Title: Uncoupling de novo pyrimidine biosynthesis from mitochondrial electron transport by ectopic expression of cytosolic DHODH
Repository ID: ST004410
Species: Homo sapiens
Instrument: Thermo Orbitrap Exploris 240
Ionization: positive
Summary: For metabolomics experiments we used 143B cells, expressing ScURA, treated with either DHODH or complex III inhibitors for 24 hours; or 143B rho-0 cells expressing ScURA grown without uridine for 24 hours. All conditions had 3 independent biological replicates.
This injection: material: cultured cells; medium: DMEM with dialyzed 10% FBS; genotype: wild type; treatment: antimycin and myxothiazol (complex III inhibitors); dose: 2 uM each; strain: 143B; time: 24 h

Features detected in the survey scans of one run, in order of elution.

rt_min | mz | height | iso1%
9.02 | 278.994 | 4.0e5 | -
9.02 | 109.028 | 1.7e5 | -
9.03 | 427.095 | 5.1e5 | 15
9.03 | 776.879 | 2.1e5 | -
9.05 | 320.021 | 1.2e5 | -
9.05 | 833.281 | 9.2e4 | -
9.05 | 346.125 | 7.8e4 | -
9.06 | 483.015 | 1.1e5 | -
9.06 | 777.647 | 8.2e4 | -
9.08 | 198.953 | 2.9e5 | -
9.08 | 218.943 | 8.5e4 | -
9.08 | 647.937 | 8.0e4 | -
9.09 | 273.037 | 6.0e5 | 11
9.09 | 777.033 | 4.9e5 | -
9.09 | 777.418 | 3.2e5 | -
9.09 | 460.825 | 1.3e5 | -
9.09 | 838.199 | 1.1e5 | -
9.09 | 837.031 | 1.1e5 | -
9.11 | 191.066 | 5.9e5 | -
9.11 | 243.027 | 5.7e5 | -
9.11 | 240.144 | 1.2e5 | -
9.11 | 237.016 | 8.5e4 | -
9.12 | 283.019 | 3.2e5 | -
9.12 | 313.030 | 1.8e5 | -
9.12 | 219.005 | 1.3e5 | -
9.12 | 142.948 | 1.2e5 | -
9.12 | 358.876 | 1.2e5 | -
9.12 | 209.059 | 1.0e5 | -
9.12 | 240.925 | 8.2e4 | -
9.14 | 261.037 | 2.7e5 | -
9.16 | 776.801 | 1.3e5 | -
9.17 | 766.701 | 2.6e5 | -
9.17 | 823.763 | 1.3e5 | -
9.17 | 312.165 | 8.5e4 | -
9.17 | 659.826 | 8.2e4 | -
9.19 | 841.535 | 4.6e5 | -
9.19 | 842.286 | 3.1e5 | -
9.19 | 250.038 | 3.0e5 | -
9.19 | 422.036 | 1.1e5 | -
9.19 | 744.589 | 1.0e5 | -
9.19 | 592.904 | 9.8e4 | -
9.19 | 726.929 | 8.1e4 | 75
9.20 | 405.010 | 2.7e5 | -
9.20 | 584.089 | 2.5e5 | -
9.20 | 777.495 | 2.1e5 | -
9.20 | 711.865 | 1.4e5 | -
9.20 | 828.591 | 1.4e5 | -
9.20 | 754.957 | 1.2e5 | -
9.22 | 710.078 | 5.0e5 | -
9.22 | 776.955 | 3.5e5 | -
9.22 | 710.365 | 2.1e5 | -
9.22 | 828.257 | 1.9e5 | -
9.22 | 710.508 | 1.8e5 | -
9.22 | 823.429 | 1.5e5 | -
9.22 | 838.115 | 1.3e5 | -
9.22 | 621.695 | 1.2e5 | -
9.22 | 741.904 | 1.1e5 | -
9.22 | 212.088 | 1.0e5 | -
9.22 | 213.095 | 1.0e5 | -
9.22 | 703.957 | 9.2e4 | -
9.22 | 712.295 | 8.8e4 | -
9.23 | 706.513 | 4.1e5 | -
9.23 | 621.444 | 2.5e5 | -
9.23 | 830.509 | 1.5e5 | -
9.23 | 212.090 | 1.2e5 | -
9.23 | 621.821 | 1.1e5 | -
9.25 | 136.062 | 8.5e5 | -
9.25 | 777.187 | 5.1e5 | -
9.25 | 725.926 | 3.5e5 | -
9.25 | 710.222 | 3.5e5 | -
9.25 | 291.130 | 2.0e5 | -
9.25 | 172.116 | 1.9e5 | -
9.25 | 621.570 | 1.8e5 | -
9.25 | 525.030 | 1.6e5 | -
9.25 | 823.596 | 1.3e5 | -
9.25 | 565.918 | 1.2e5 | -
9.25 | 177.045 | 1.2e5 | -
9.25 | 196.080 | 1.0e5 | -
9.25 | 662.898 | 1.0e5 | -
9.27 | 842.119 | 7.6e5 | -
9.27 | 605.980 | 4.3e5 | 13
9.27 | 627.949 | 3.5e5 | 27
9.27 | 709.649 | 2.6e5 | -
9.27 | 186.016 | 1.8e5 | -
9.27 | 827.757 | 1.6e5 | 164
9.27 | 755.048 | 1.5e5 | -
9.27 | 684.256 | 1.5e5 | -
9.27 | 580.950 | 1.3e5 | -
9.27 | 586.977 | 1.2e5 | -
9.27 | 127.001 | 1.1e5 | -
9.27 | 643.927 | 1.1e5 | -
9.27 | 258.110 | 1.0e5 | -
9.27 | 191.111 | 1.0e5 | -
9.27 | 298.097 | 8.9e4 | -
9.28 | 570.999 | 7.9e5 | 21
9.28 | 709.935 | 6.3e5 | -
9.28 | 621.319 | 2.4e5 | -
9.28 | 97.991 | 2.1e5 | -
9.28 | 564.920 | 1.9e5 | -
9.28 | 857.269 | 1.5e5 | -
9.28 | 546.999 | 1.4e5 | -
9.28 | 553.061 | 9.1e4 | -
9.28 | 605.948 | 8.6e4 | -
9.30 | 484.277 | 4.9e5 | 24
9.30 | 709.792 | 4.6e5 | -
9.30 | 714.477 | 4.3e5 | -
9.30 | 563.923 | 3.0e5 | -
9.30 | 683.967 | 2.6e5 | -
9.30 | 779.337 | 1.9e5 | -
9.30 | 306.181 | 1.6e5 | -
9.30 | 348.070 | 1.5e5 | -
9.30 | 212.090 | 1.3e5 | -
9.30 | 212.102 | 1.2e5 | -
9.31 | 397.165 | 1.3e6 | 19
9.31 | 766.700 | 2.1e5 | -
9.31 | 621.194 | 2.0e5 | -
9.31 | 827.923 | 1.8e5 | -
9.31 | 755.140 | 1.2e5 | -
9.31 | 400.244 | 8.8e4 | -
9.31 | 830.926 | 8.8e4 | -
9.33 | 205.155 | 2.3e5 | -
9.33 | 247.094 | 2.1e5 | -
9.33 | 706.015 | 1.6e5 | -
9.33 | 621.068 | 1.1e5 | -
9.33 | 545.960 | 1.0e5 | -
9.33 | 507.971 | 8.4e4 | -
9.34 | 803.992 | 1.4e5 | -
9.34 | 819.971 | 1.2e5 | -
9.34 | 567.970 | 1.1e5 | -
9.34 | 710.651 | 8.5e4 | -
9.36 | 222.108 | 3.9e5 | -
9.36 | 224.164 | 3.8e5 | -
9.36 | 131.045 | 3.1e5 | -
9.36 | 684.047 | 2.9e5 | -
9.37 | 88.039 | 1.3e6 | -
9.37 | 265.112 | 1.1e6 | 15
9.37 | 226.180 | 1.8e5 | -
9.37 | 225.196 | 1.2e5 | -
9.37 | 745.045 | 1.1e5 | -
9.37 | 745.087 | 8.5e4 | -
9.37 | 415.183 | 7.8e4 | -
9.39 | 116.034 | 7.9e5 | -
9.39 | 353.094 | 7.8e5 | 12
9.39 | 74.024 | 2.8e5 | -
9.39 | 303.048 | 2.6e5 | -
9.39 | 178.048 | 2.2e5 | -
9.39 | 715.228 | 9.4e4 | -
9.39 | 343.040 | 9.1e4 | -
9.39 | 780.066 | 8.7e4 | -
9.40 | 206.152 | 5.6e5 | 22
9.40 | 375.076 | 3.4e5 | -
9.40 | 397.058 | 2.3e5 | -
9.40 | 215.006 | 1.6e5 | -
9.40 | 489.018 | 1.5e5 | -
9.40 | 768.033 | 1.3e5 | -
9.40 | 586.995 | 9.7e4 | -
9.40 | 495.035 | 8.6e4 | -
9.42 | 744.083 | 3.5e5 | -
9.42 | 374.997 | 1.0e5 | -
9.42 | 657.235 | 9.1e4 | -
9.42 | 755.230 | 8.3e4 | -
9.44 | 437.081 | 6.6e5 | 12
9.44 | 207.005 | 2.1e5 | -
9.44 | 318.992 | 1.7e5 | -
9.44 | 240.144 | 1.1e5 | -
9.44 | 333.058 | 1.1e5 | -
9.44 | 156.027 | 7.9e4 | -
9.45 | 459.062 | 1.5e5 | -
9.45 | 98.984 | 1.2e5 | -
9.47 | 283.019 | 1.1e6 | 8
9.47 | 104.107 | 7.8e5 | -
9.47 | 225.016 | 4.9e5 | -
9.47 | 221.014 | 4.2e5 | -
9.47 | 243.026 | 3.8e5 | -
9.47 | 261.037 | 3.8e5 | -
9.47 | 278.064 | 2.3e5 | -
9.47 | 127.039 | 2.1e5 | -
9.47 | 274.092 | 1.2e5 | -
9.47 | 521.067 | 1.2e5 | -
9.47 | 481.044 | 1.1e5 | -
9.47 | 543.049 | 1.0e5 | -
9.47 | 299.085 | 9.1e4 | -
9.50 | 442.147 | 2.9e5 | 18
9.50 | 402.978 | 9.4e4 | -
9.51 | 305.098 | 3.4e5 | 13
9.51 | 327.080 | 1.5e5 | -
9.53 | 350.156 | 1.4e5 | -
9.56 | 284.053 | 3.8e5 | -
9.56 | 382.030 | 2.2e5 | -
9.56 | 404.012 | 1.8e5 | -
9.56 | 358.876 | 8.4e4 | -
9.58 | 430.862 | 1.1e5 | -
9.58 | 414.884 | 9.2e4 | -
9.58 | 330.073 | 8.1e4 | -
9.61 | 194.085 | 1.4e6 | -
9.61 | 208.982 | 1.4e5 | -
9.61 | 187.000 | 1.3e5 | -
9.61 | 365.106 | 8.4e4 | -
9.62 | 340.081 | 1.5e5 | -
9.62 | 714.309 | 9.0e4 | -
